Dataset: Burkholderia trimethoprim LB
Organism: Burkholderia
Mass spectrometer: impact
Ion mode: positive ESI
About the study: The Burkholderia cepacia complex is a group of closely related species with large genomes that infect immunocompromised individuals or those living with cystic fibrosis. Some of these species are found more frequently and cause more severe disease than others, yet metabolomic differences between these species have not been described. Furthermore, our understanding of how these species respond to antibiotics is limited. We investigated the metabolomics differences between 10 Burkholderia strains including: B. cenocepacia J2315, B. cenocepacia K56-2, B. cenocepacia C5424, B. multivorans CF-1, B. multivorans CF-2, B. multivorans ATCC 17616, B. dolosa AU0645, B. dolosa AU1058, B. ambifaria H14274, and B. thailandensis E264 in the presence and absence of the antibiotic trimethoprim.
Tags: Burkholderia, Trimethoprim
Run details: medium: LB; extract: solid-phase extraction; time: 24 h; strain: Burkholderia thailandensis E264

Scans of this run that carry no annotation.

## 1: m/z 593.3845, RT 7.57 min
244.1300: 1.000 / 211.1449: 0.175 / 147.0770: 0.164 / 593.3820: 0.150 / 70.0640: 0.143 / 245.1335: 0.114 / 310.2133: 0.101 / 183.1495: 0.083 / 324.2277: 0.036 / 86.0958: 0.035 / 227.1034: 0.034 / 229.1552: 0.032 / 520.3504: 0.031 / 423.2955: 0.030 / 130.0505: 0.027 / 421.2806: 0.026 / 440.2510: 0.023

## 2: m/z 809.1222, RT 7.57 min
245.1142: 1.000 / 809.1208: 0.552 / 230.1142: 0.526 / 807.4377: 0.215 / 215.1397: 0.182 / 806.9301: 0.148 / 70.0641: 0.143 / 806.4292: 0.123 / 246.1174: 0.111 / 583.3253: 0.105 / 566.3281: 0.085 / 799.4654: 0.082 / 360.1924: 0.073 / 342.1811: 0.070 / 231.1148: 0.065 / 611.3503: 0.061 / 455.2670: 0.061 / 229.1573: 0.056 / 799.9708: 0.055 / 211.1453: 0.054 / 101.0716: 0.051 / 197.1292: 0.050

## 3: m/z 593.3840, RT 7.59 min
244.1299: 1.000 / 593.3831: 0.175 / 211.1449: 0.172 / 70.0639: 0.155 / 147.0772: 0.152 / 245.1327: 0.132 / 310.2134: 0.099 / 183.1503: 0.071 / 227.1043: 0.041 / 86.0960: 0.039 / 324.2297: 0.035 / 130.0497: 0.032 / 421.2815: 0.031 / 423.2949: 0.026 / 308.1986: 0.026 / 229.1554: 0.024 / 440.2497: 0.024 / 212.1483: 0.022 / 520.3514: 0.021

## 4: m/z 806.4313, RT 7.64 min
230.1143: 1.000 / 245.1139: 0.773 / 806.4320: 0.286 / 70.0641: 0.144 / 215.1395: 0.143 / 231.1167: 0.112 / 611.3539: 0.107 / 583.3224: 0.091 / 566.3290: 0.079 / 246.1177: 0.069 / 213.0881: 0.069 / 342.1830: 0.065 / 183.1506: 0.063 / 594.3243: 0.061 / 337.2244: 0.061 / 365.2198: 0.060 / 799.4694: 0.058 / 455.2653: 0.056 / 101.0710: 0.052 / 197.1303: 0.046 / 229.1550: 0.043 / 453.2477: 0.040

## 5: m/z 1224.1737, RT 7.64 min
1224.1736: 1.000 / 1222.6149: 0.071 / 566.3302: 0.060 / 245.1144: 0.058 / 1213.1833: 0.041 / 1213.6934: 0.024 / 583.3226: 0.022 / 827.4249: 0.021 / 567.3320: 0.017

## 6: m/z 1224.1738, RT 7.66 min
1224.1754: 1.000 / 1222.6143: 0.185 / 566.3301: 0.076 / 245.1132: 0.054 / 1213.1804: 0.024 / 1212.6721: 0.022 / 453.2422: 0.019

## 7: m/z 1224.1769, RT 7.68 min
1224.1746: 1.000 / 1222.6141: 0.285 / 566.3295: 0.056 / 245.1128: 0.056 / 827.4274: 0.027

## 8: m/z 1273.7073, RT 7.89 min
1273.7096: 1.000 / 344.1825: 0.057 / 566.3323: 0.041 / 1262.7146: 0.027 / 1263.2224: 0.024 / 567.3303: 0.018 / 926.4975: 0.018 / 1263.7173: 0.017 / 345.1859: 0.015 / 854.4597: 0.014 / 1036.5948: 0.013

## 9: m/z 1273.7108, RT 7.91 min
1273.7104: 1.000 / 344.1825: 0.058 / 566.3286: 0.036 / 1263.2238: 0.026 / 1262.7159: 0.024

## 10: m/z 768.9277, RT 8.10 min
245.1137: 1.000 / 768.9239: 0.307 / 246.1190: 0.144 / 710.4242: 0.136 / 70.0640: 0.125 / 767.4214: 0.117 / 211.1450: 0.084 / 583.3232: 0.070 / 766.4303: 0.068 / 86.0959: 0.068 / 711.4246: 0.059 / 455.2666: 0.059 / 229.1554: 0.055 / 611.3517: 0.044 / 310.2140: 0.043 / 344.1807: 0.043 / 230.1149: 0.033 / 155.0816: 0.031 / 360.1906: 0.030 / 101.0706: 0.029 / 296.1978: 0.026 / 148.0597: 0.025

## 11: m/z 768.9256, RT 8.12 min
245.1139: 1.000 / 768.9254: 0.296 / 710.4226: 0.141 / 246.1165: 0.129 / 767.4233: 0.084 / 583.3231: 0.081 / 70.0642: 0.075 / 229.1561: 0.069 / 711.4220: 0.059 / 86.0958: 0.053 / 211.1449: 0.047 / 611.3541: 0.047 / 310.2115: 0.047 / 101.0711: 0.045 / 183.1499: 0.043 / 217.1344: 0.034 / 455.2658: 0.033 / 409.2823: 0.032 / 302.1502: 0.031 / 155.0817: 0.030 / 344.1823: 0.029 / 355.1636: 0.029

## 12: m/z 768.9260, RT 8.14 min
245.1141: 1.000 / 768.9254: 0.233 / 710.4251: 0.141 / 70.0640: 0.109 / 246.1170: 0.096 / 583.3232: 0.063 / 86.0964: 0.055 / 211.1447: 0.053 / 711.4248: 0.052 / 101.0703: 0.048 / 310.2123: 0.047 / 229.1547: 0.047 / 767.4221: 0.046 / 455.2661: 0.043 / 183.1499: 0.041 / 155.0821: 0.032 / 342.1830: 0.030 / 302.1518: 0.029 / 217.1348: 0.029 / 611.3549: 0.027 / 209.0924: 0.027 / 148.0605: 0.027

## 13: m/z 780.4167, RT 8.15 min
780.4167: 1.000 / 245.1141: 0.405 / 155.0826: 0.233 / 211.1450: 0.157 / 70.0642: 0.155 / 183.1500: 0.121 / 127.0864: 0.115 / 310.2138: 0.106 / 778.4144: 0.100 / 229.1557: 0.076 / 302.1534: 0.062 / 120.0807: 0.059 / 217.1348: 0.059

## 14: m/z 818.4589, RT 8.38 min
344.1819: 1.000 / 818.4596: 0.813 / 227.1029: 0.380 / 710.4212: 0.265 / 345.1856: 0.196 / 229.1574: 0.140 / 583.3249: 0.138 / 199.1088: 0.122 / 70.0642: 0.117 / 310.2145: 0.117 / 711.4243: 0.114 / 247.1285: 0.113 / 211.1467: 0.092 / 229.1190: 0.075 / 86.0956: 0.068 / 155.0818: 0.060 / 116.0701: 0.047

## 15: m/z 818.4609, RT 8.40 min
344.1823: 1.000 / 818.4586: 0.616 / 227.1043: 0.380 / 710.4241: 0.334 / 345.1852: 0.169 / 711.4269: 0.144 / 199.1080: 0.116 / 70.0642: 0.109 / 310.2139: 0.106 / 229.1567: 0.097 / 583.3192: 0.095 / 211.1453: 0.081 / 245.1167: 0.079 / 155.0812: 0.073 / 229.1191: 0.073 / 86.0954: 0.066 / 611.3545: 0.064 / 409.2800: 0.060 / 326.1723: 0.053 / 247.1305: 0.053 / 101.0704: 0.051 / 183.1491: 0.049

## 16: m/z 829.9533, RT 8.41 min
829.9524: 1.000 / 155.0829: 0.256 / 344.1825: 0.210 / 183.1496: 0.142 / 310.2143: 0.136 / 211.1458: 0.115 / 227.1036: 0.109 / 229.1562: 0.098 / 302.1530: 0.084 / 70.0640: 0.077 / 245.1200: 0.077 / 127.0878: 0.069 / 120.0810: 0.055

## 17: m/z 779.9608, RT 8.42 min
245.1139: 1.000 / 779.9659: 0.307 / 246.1171: 0.119 / 70.0637: 0.085 / 732.4982: 0.085 / 229.1591: 0.082 / 86.0955: 0.080 / 211.1466: 0.073

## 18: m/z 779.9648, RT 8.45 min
245.1138: 1.000 / 779.9642: 0.466 / 246.1170: 0.134 / 86.0962: 0.084 / 70.0639: 0.081 / 732.4999: 0.073 / 229.1555: 0.058 / 583.3267: 0.053 / 148.0612: 0.048 / 101.0711: 0.046 / 211.1460: 0.041 / 183.1490: 0.035 / 310.2111: 0.035

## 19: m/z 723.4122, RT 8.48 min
723.4141: 1.000 / 211.1450: 0.507 / 183.1500: 0.467 / 70.0641: 0.302 / 229.1559: 0.245 / 86.0950: 0.132 / 653.7066: 0.125 / 383.2293: 0.111 / 344.1852: 0.096 / 212.1464: 0.077 / 227.1017: 0.075 / 72.0792: 0.063

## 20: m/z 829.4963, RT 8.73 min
344.1819: 1.000 / 829.4988: 0.812 / 227.1032: 0.417 / 345.1864: 0.178 / 732.4973: 0.166 / 86.0957: 0.115 / 70.0637: 0.106 / 101.0717: 0.100 / 247.1289: 0.089 / 199.1083: 0.084 / 229.1175: 0.081 / 211.1441: 0.069 / 310.2149: 0.064 / 245.1152: 0.060 / 583.3259: 0.058 / 733.5009: 0.057 / 242.1483: 0.047 / 229.1552: 0.044

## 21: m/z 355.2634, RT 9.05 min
355.2643: 1.000 / 213.1655: 0.119 / 119.0857: 0.091 / 239.1824: 0.088 / 159.1176: 0.084 / 107.0857: 0.083 / 147.1171: 0.082 / 145.1015: 0.080 / 199.1486: 0.079 / 185.1331: 0.076 / 105.0696: 0.072 / 254.2032: 0.067 / 70.0642: 0.067 / 131.0861: 0.067 / 133.1021: 0.065 / 95.0845: 0.062 / 116.0721: 0.061 / 173.1322: 0.061 / 121.1009: 0.060 / 245.1549: 0.058 / 161.1326: 0.056 / 171.1176: 0.054

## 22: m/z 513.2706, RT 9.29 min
291.1466: 1.000 / 513.2690: 0.202 / 123.0674: 0.188 / 292.1482: 0.132 / 223.1336: 0.097 / 245.1079: 0.086 / 340.2827: 0.068 / 70.0645: 0.064 / 261.0975: 0.057 / 275.1155: 0.053

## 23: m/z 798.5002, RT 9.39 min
298.2383: 1.000 / 229.1558: 0.885 / 798.4998: 0.766 / 70.0640: 0.219 / 299.2424: 0.211 / 280.2289: 0.193 / 120.0811: 0.180 / 308.2238: 0.166 / 230.1586: 0.131 / 395.2901: 0.130 / 217.1348: 0.104 / 155.0828: 0.087 / 405.2756: 0.085 / 423.2869: 0.059 / 570.3586: 0.053 / 245.1306: 0.047 / 377.2815: 0.039 / 183.1502: 0.034 / 396.2929: 0.034 / 376.2222: 0.033

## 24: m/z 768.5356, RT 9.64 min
398.2418: 1.000 / 376.2605: 0.465 / 393.2857: 0.155 / 377.2635: 0.119 / 394.2862: 0.054

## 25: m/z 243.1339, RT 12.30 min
243.1343: 1.000 / 120.0813: 0.113 / 70.0639: 0.059 / 154.0731: 0.053

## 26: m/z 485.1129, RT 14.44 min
485.1118: 1.000

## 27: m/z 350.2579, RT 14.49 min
112.0280: 1.000 / 131.0016: 0.775 / 350.2569: 0.687 / 295.1940: 0.426 / 231.1434: 0.396 / 223.0491: 0.257 / 149.0129: 0.216 / 313.2061: 0.187 / 331.2186: 0.151 / 81.0090: 0.110 / 90.0144: 0.108 / 121.0336: 0.094 / 103.0225: 0.082

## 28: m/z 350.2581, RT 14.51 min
112.0282: 1.000 / 131.0017: 0.765 / 350.2573: 0.699 / 295.1931: 0.272 / 313.2050: 0.253 / 231.1431: 0.227 / 223.0475: 0.170 / 149.0124: 0.141 / 112.9910: 0.122 / 90.0158: 0.110 / 331.2165: 0.110 / 103.0228: 0.095 / 121.0323: 0.093

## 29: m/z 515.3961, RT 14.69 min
350.2575: 1.000 / 231.1440: 0.394 / 350.7600: 0.391 / 515.3954: 0.329 / 112.0285: 0.288 / 223.0499: 0.237 / 387.2427: 0.209 / 295.1954: 0.206 / 131.0021: 0.160 / 313.2055: 0.122 / 351.2607: 0.103 / 331.2169: 0.067 / 85.1008: 0.065 / 313.2736: 0.045 / 405.2533: 0.044 / 388.2469: 0.042 / 240.1499: 0.041 / 95.0855: 0.039 / 296.1981: 0.039 / 359.2640: 0.031 / 149.0133: 0.030 / 351.7608: 0.029

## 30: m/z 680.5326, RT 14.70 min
353.2660: 1.000 / 350.2578: 0.478 / 350.7596: 0.205 / 515.3951: 0.204 / 354.2694: 0.164 / 515.8966: 0.129 / 231.1433: 0.083 / 351.2610: 0.054 / 516.3976: 0.043

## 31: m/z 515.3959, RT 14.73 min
350.2575: 1.000 / 231.1437: 0.435 / 350.7598: 0.384 / 515.3952: 0.366 / 112.0283: 0.305 / 223.0497: 0.247 / 295.1957: 0.238 / 387.2426: 0.205 / 313.2053: 0.142 / 131.0021: 0.131 / 351.2613: 0.111 / 331.2163: 0.073 / 240.1495: 0.063 / 95.0854: 0.052 / 85.1005: 0.052 / 388.2452: 0.042 / 109.1013: 0.038 / 313.2723: 0.037 / 149.0130: 0.034 / 71.0849: 0.033 / 405.2509: 0.031 / 81.0691: 0.030

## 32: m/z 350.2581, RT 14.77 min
350.2575: 1.000 / 131.0021: 0.859 / 295.1960: 0.611 / 313.2059: 0.439 / 112.0278: 0.318 / 331.2159: 0.205 / 149.0127: 0.204 / 223.0501: 0.144 / 112.9912: 0.134 / 314.2093: 0.122 / 296.1962: 0.108 / 313.2726: 0.107 / 95.0855: 0.105 / 231.1443: 0.099 / 239.2378: 0.080

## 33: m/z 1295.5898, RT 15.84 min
659.2863: 1.000 / 1295.5867: 0.604 / 660.2897: 0.346 / 977.9371: 0.196 / 977.4355: 0.177 / 978.4375: 0.098 / 637.3052: 0.076 / 661.2922: 0.059 / 638.3063: 0.046 / 978.9391: 0.040 / 1293.1093: 0.037 / 975.4551: 0.034 / 659.7883: 0.032

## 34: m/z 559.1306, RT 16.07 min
559.1302: 1.000 / 112.0279: 0.253 / 378.2892: 0.245 / 378.7923: 0.103 / 223.0517: 0.089 / 323.2258: 0.049 / 225.0621: 0.048 / 374.1003: 0.045 / 373.0993: 0.038 / 131.0022: 0.036 / 121.0342: 0.033 / 245.1581: 0.032

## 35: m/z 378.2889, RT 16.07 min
378.2884: 1.000 / 112.0284: 0.990 / 131.0017: 0.676 / 341.2360: 0.324 / 323.2238: 0.283 / 223.0493: 0.228 / 149.0127: 0.168 / 245.1600: 0.163 / 359.2431: 0.146 / 121.0330: 0.129

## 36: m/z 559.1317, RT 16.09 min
559.1303: 1.000 / 112.0281: 0.197 / 378.2893: 0.154 / 223.0506: 0.096 / 378.7905: 0.082 / 374.0995: 0.045 / 131.0020: 0.042 / 323.2288: 0.040 / 121.0338: 0.039 / 373.0989: 0.038

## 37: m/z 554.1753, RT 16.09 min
223.0638: 1.000 / 371.1010: 0.998 / 281.0513: 0.425 / 73.0457: 0.411 / 355.0697: 0.355 / 225.0434: 0.341 / 207.0327: 0.331 / 266.9997: 0.307 / 372.1006: 0.299 / 299.0618: 0.294 / 285.0108: 0.223 / 224.0660: 0.179 / 373.1000: 0.152 / 297.0822: 0.131 / 356.0697: 0.120 / 282.0526: 0.102 / 268.0016: 0.078 / 208.0346: 0.069 / 149.0456: 0.066 / 357.0696: 0.058 / 226.0435: 0.056 / 300.0620: 0.050

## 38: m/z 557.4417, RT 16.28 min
378.2888: 1.000 / 245.1588: 0.780 / 557.4407: 0.670 / 378.7905: 0.441 / 112.0278: 0.309 / 323.2256: 0.249 / 223.0496: 0.228 / 415.2720: 0.221 / 341.2371: 0.165 / 131.0020: 0.097 / 379.2899: 0.097 / 254.1656: 0.077 / 359.2499: 0.072 / 85.1008: 0.071 / 324.2295: 0.057 / 95.0848: 0.052 / 123.1169: 0.047 / 71.0852: 0.046 / 109.1008: 0.045 / 208.1404: 0.036

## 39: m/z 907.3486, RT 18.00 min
907.3456: 1.000 / 119.0852: 0.016

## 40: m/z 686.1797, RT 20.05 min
223.0641: 1.000 / 355.0702: 0.825 / 371.1007: 0.794 / 281.0517: 0.775 / 299.0624: 0.533 / 207.0329: 0.456 / 225.0429: 0.410 / 686.1799: 0.367 / 297.0830: 0.290 / 73.0459: 0.281 / 372.1016: 0.274 / 356.0702: 0.270 / 266.9995: 0.249 / 224.0648: 0.234 / 285.0107: 0.221 / 373.0906: 0.188 / 282.0516: 0.179 / 429.0895: 0.153 / 300.0634: 0.151 / 341.0166: 0.128 / 357.0671: 0.100 / 283.0464: 0.095

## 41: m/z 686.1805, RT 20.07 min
223.0634: 1.000 / 281.0508: 0.894 / 371.1006: 0.801 / 355.0694: 0.798 / 299.0626: 0.510 / 207.0329: 0.467 / 686.1784: 0.440 / 225.0428: 0.433 / 266.9998: 0.345 / 73.0460: 0.309 / 297.0833: 0.301 / 356.0706: 0.257 / 285.0103: 0.213 / 282.0512: 0.206 / 372.1022: 0.197 / 224.0653: 0.185 / 341.0177: 0.182 / 373.0941: 0.141 / 429.0889: 0.140 / 208.0333: 0.135 / 300.0609: 0.128 / 359.0304: 0.119

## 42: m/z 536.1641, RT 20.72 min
281.0511: 1.000 / 299.0619: 0.650 / 147.0661: 0.594 / 73.0457: 0.436 / 149.0450: 0.411 / 503.1064: 0.273 / 282.0510: 0.239 / 300.0626: 0.164 / 519.1393: 0.151 / 536.1647: 0.148 / 221.0850: 0.127 / 326.9658: 0.126 / 504.1080: 0.109 / 207.0326: 0.107 / 344.9764: 0.106 / 283.0470: 0.106 / 225.0440: 0.092 / 148.0665: 0.092 / 239.0961: 0.092 / 223.0635: 0.088 / 265.0201: 0.076 / 520.1388: 0.075

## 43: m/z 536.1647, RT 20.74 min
281.0512: 1.000 / 299.0620: 0.547 / 147.0658: 0.501 / 149.0448: 0.350 / 73.0457: 0.290 / 503.1063: 0.249 / 282.0518: 0.230 / 326.9659: 0.156 / 519.1372: 0.138 / 536.1636: 0.131 / 300.0627: 0.126 / 283.0489: 0.122 / 221.0846: 0.113 / 504.1062: 0.106 / 344.9761: 0.095 / 207.0320: 0.091 / 415.0382: 0.079 / 341.0181: 0.075 / 148.0663: 0.065 / 520.1386: 0.064 / 505.1061: 0.061 / 223.0639: 0.058

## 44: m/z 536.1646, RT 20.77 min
281.0513: 1.000 / 299.0617: 0.571 / 147.0656: 0.552 / 149.0448: 0.378 / 73.0456: 0.303 / 282.0516: 0.258 / 503.1060: 0.249 / 326.9662: 0.167 / 519.1376: 0.138 / 221.0843: 0.134 / 300.0622: 0.133 / 536.1631: 0.119 / 283.0482: 0.112 / 344.9756: 0.111 / 504.1053: 0.095 / 207.0331: 0.081 / 415.0356: 0.078 / 225.0433: 0.072 / 223.0647: 0.069 / 148.0668: 0.065 / 239.0953: 0.059 / 341.0173: 0.058

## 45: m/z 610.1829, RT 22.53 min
355.0690: 1.000 / 73.0457: 0.938 / 221.0848: 0.777 / 610.1813: 0.664 / 147.0655: 0.558 / 266.9989: 0.541 / 281.0515: 0.497 / 285.0097: 0.464 / 149.0451: 0.353 / 299.0628: 0.351 / 356.0706: 0.302 / 239.0954: 0.294 / 400.9834: 0.188 / 222.0865: 0.156 / 268.0003: 0.149 / 357.0674: 0.137 / 282.0516: 0.134 / 286.0097: 0.125 / 268.9977: 0.101 / 300.0623: 0.085 / 418.9935: 0.081 / 344.9758: 0.081

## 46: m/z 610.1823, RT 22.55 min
355.0696: 1.000 / 73.0458: 0.949 / 610.1819: 0.779 / 221.0846: 0.631 / 266.9994: 0.587 / 147.0661: 0.567 / 281.0508: 0.479 / 285.0106: 0.402 / 149.0456: 0.391 / 356.0688: 0.317 / 299.0620: 0.290 / 239.0956: 0.268 / 400.9853: 0.179 / 357.0677: 0.147 / 267.9996: 0.144 / 282.0512: 0.131 / 222.0863: 0.118 / 286.0102: 0.106 / 326.9652: 0.084 / 268.9967: 0.079 / 148.0671: 0.076 / 300.0617: 0.076
